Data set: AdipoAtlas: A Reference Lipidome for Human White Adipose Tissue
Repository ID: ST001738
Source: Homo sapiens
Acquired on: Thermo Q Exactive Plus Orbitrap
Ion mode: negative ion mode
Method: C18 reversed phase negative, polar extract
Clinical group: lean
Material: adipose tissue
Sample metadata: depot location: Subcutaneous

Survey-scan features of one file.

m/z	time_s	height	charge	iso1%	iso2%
112.986	667	3.4e6	-	-	-
132.868	669	2.5e6	-	-	-
212.075	671	1.7e6	-	-	-
112.986	671	3.2e6	-	-	-
112.986	674	3.1e6	-	-	-
212.075	674	1.5e6	-	-	-
112.986	680	3.1e6	-	-	-
132.868	681	2.5e6	-	-	-
248.960	683	1.6e6	-	-	-
112.986	684	3.3e6	-	-	-
132.868	685	2.5e6	-	-	-
132.868	686	2.4e6	-	-	-
112.986	688	3.4e6	-	-	-
112.986	691	3.3e6	-	-	-
132.868	694	2.5e6	-	-	-
248.960	694	1.6e6	-	-	-
112.986	698	3.4e6	-	-	-
132.868	699	2.6e6	-	-	-
112.986	700	3.2e6	-	-	-
212.075	702	1.5e6	-	-	-
212.075	704	1.4e6	-	-	-
134.865	708	1.3e6	-	-	-
212.075	709	1.7e6	-	-	-
132.868	710	2.8e6	-	-	-
212.075	711	1.6e6	-	-	-
472.401	713	2.1e7	1	30	5
462.372	713	4.2e6	1	28	33
112.986	713	3.5e6	-	-	-
134.865	713	1.5e6	-	-	-
174.956	715	3.3e6	-	-	-
112.986	719	3.4e6	-	-	-
174.956	727	3.3e6	-	-	-
112.986	728	3.3e6	-	-	-
134.865	729	2.2e6	-	-	-
212.075	729	1.6e6	-	-	-
132.868	730	3.3e6	-	-	-
158.975	731	1.4e6	-	-	-
134.865	732	2.8e6	-	-	-
174.956	734	3.4e6	-	-	-
158.975	734	1.5e6	-	-	-
112.986	735	3.2e6	-	-	-
112.986	737	3.6e6	-	-	-
174.956	737	3.5e6	-	-	-
132.868	737	3.4e6	-	-	-
212.075	738	1.8e6	-	-	-
212.075	740	1.7e6	-	-	-
545.226	742	2.0e6	1	29	17
134.865	745	1.3e6	-	-	-
212.075	750	1.6e6	-	-	-
134.865	751	1.4e6	-	-	-
316.948	751	1.3e6	-	-	-
212.075	753	1.5e6	-	-	-
112.986	754	3.6e6	-	-	-
248.960	754	1.6e6	-	-	-
132.868	760	2.8e6	-	-	-
316.948	760	1.4e6	-	-	-
248.960	760	1.7e6	-	-	-
112.986	764	3.5e6	-	-	-
316.948	765	1.3e6	-	-	-
212.075	769	1.5e6	-	-	-
691.503	772	2.2e6	1	38	9
850.553	774	2.3e6	1	45	13
212.075	774	1.7e6	-	-	-
132.868	779	2.7e6	-	-	-
134.865	785	1.4e6	-	-	-
112.986	785	3.5e6	-	-	-
132.868	787	2.8e6	-	-	-
134.865	787	1.3e6	-	-	-
316.948	791	1.3e6	-	-	-
112.986	792	3.5e6	-	-	-
132.868	792	2.7e6	-	-	-
212.075	795	1.7e6	-	-	-
134.865	800	1.4e6	-	-	-
688.501	800	6.9e6	1	42	9
678.472	801	1.5e6	1	38	27
756.488	801	1.4e6	-	-	-
132.868	801	3.0e6	-	-	-
112.986	802	3.4e6	-	-	-
132.868	805	3.0e6	-	-	-
134.865	806	1.3e6	-	-	-
212.075	808	1.6e6	-	-	-
134.865	811	1.4e6	-	-	-
316.948	813	1.4e6	-	-	-
112.986	817	3.8e6	-	-	-
112.986	827	3.7e6	-	-	-
132.868	829	2.8e6	-	-	-
112.986	831	3.8e6	-	-	-
248.960	832	1.9e6	-	-	-
132.868	832	2.9e6	-	-	-
316.948	832	1.5e6	-	-	-
242.943	832	1.4e6	-	-	-
112.986	834	3.6e6	-	-	-
112.986	840	3.8e6	-	-	-
132.868	841	2.7e6	-	-	-
134.865	846	1.5e6	-	-	-
316.948	847	1.5e6	-	-	-
248.960	850	1.8e6	-	-	-
112.986	850	3.8e6	-	-	-
132.868	852	2.9e6	-	-	-
134.865	852	1.5e6	-	-	-
212.075	857	1.6e6	-	-	-
248.960	859	1.8e6	-	-	-
132.868	860	2.9e6	-	-	-
112.986	862	3.7e6	-	-	-
112.986	863	3.8e6	-	-	-
174.956	864	3.2e6	-	-	-
212.075	864	1.6e6	-	-	-
526.448	866	1.4e7	1	34	6
516.419	866	3.4e6	1	30	31
132.868	866	2.9e6	-	-	-
134.865	867	1.5e6	-	-	-
112.986	869	3.7e6	-	-	-
132.868	870	3.0e6	-	-	-
134.865	870	1.4e6	-	-	-
112.986	872	3.8e6	-	-	-
112.986	874	3.7e6	-	-	-
132.868	877	2.9e6	-	-	-
719.535	878	1.7e6	-	-	-
212.075	880	1.6e6	-	-	-
134.865	881	1.6e6	-	-	-
212.075	883	1.6e6	-	-	-
132.868	884	2.7e6	-	-	-
112.986	886	3.3e6	-	-	-
112.986	888	3.3e6	-	-	-
745.550	892	2.5e6	1	44	10
212.075	894	1.7e6	-	-	-
132.868	898	2.7e6	-	-	-
529.467	899	7.7e6	1	17	-
174.956	899	2.9e6	-	-	-
528.463	901	2.3e7	-	-	-
518.435	901	4.3e6	1	32	31
112.986	902	3.3e6	-	-	-
132.868	902	2.7e6	-	-	-
212.075	903	1.8e6	-	-	-
112.986	906	3.7e6	-	-	-
132.868	906	2.9e6	-	-	-
134.865	914	2.3e6	-	-	-
132.868	915	3.4e6	-	-	-
112.986	916	3.8e6	-	-	-
112.986	917	3.9e6	-	-	-
112.986	919	3.8e6	-	-	-
132.868	921	3.0e6	-	-	-
112.986	923	3.5e6	-	-	-
112.986	926	3.4e6	-	-	-
132.868	929	2.6e6	-	-	-
212.075	930	1.7e6	-	-	-
112.986	930	3.3e6	-	-	-
112.986	935	3.5e6	-	-	-
132.868	936	2.4e6	-	-	-
248.960	936	1.5e6	-	-	-
112.986	945	3.4e6	-	-	-
316.948	947	1.3e6	-	-	-
112.986	948	4.1e6	-	-	-
132.868	948	3.1e6	-	-	-
174.956	949	3.2e6	-	-	-
316.948	949	1.6e6	-	-	-
242.943	949	1.4e6	-	-	-
248.960	950	2.0e6	-	-	-
112.986	950	4.7e6	-	-	-
132.868	951	3.5e6	-	-	-
212.075	955	1.6e6	-	-	-
132.868	955	3.7e6	-	-	-
158.975	956	1.2e6	-	-	-
134.865	957	1.8e6	-	-	-
212.075	960	1.8e6	-	-	-
248.960	963	1.9e6	-	-	-
174.956	964	4.1e6	1	3	-
158.978	964	1.7e6	1	16	15
242.943	964	1.5e6	-	-	-
554.479	964	1.3e6	1	33	6
134.865	964	1.3e6	-	-	-
112.986	965	6.1e6	1	2	2
740.547	966	5.1e6	1	44	10
212.075	970	1.9e6	-	-	-
773.534	970	4.8e6	1	47	12
580.495	973	3.6e6	1	39	8
132.868	973	1.8e6	-	-	-
112.985	974	2.8e6	-	-	-
747.566	975	2.1e7	1	45	11
764.523	975	2.0e6	1	47	-
174.956	979	1.6e6	-	-	-
815.553	979	1.6e6	1	43	-
132.868	979	2.0e6	-	-	-
782.638	979	1.2e6	1	46	13
212.075	980	1.7e6	-	-	-
174.956	982	1.5e6	-	-	-
112.985	984	2.0e6	-	-	-
132.868	984	1.5e6	-	-	-
212.075	987	1.7e6	-	-	-
776.545	989	4.4e6	1	45	12
212.075	991	1.8e6	-	-	-
212.075	994	1.8e6	-	-	-
112.985	995	1.4e6	-	-	-
826.560	996	8.0e6	1	49	-
853.579	996	1.3e6	1	31	6
174.956	996	1.4e6	-	-	-
852.576	998	2.4e6	-	-	-
174.956	1000	1.4e6	-	-	-
212.075	1001	1.8e6	-	-	-
600.521	1002	1.2e7	-	-	-
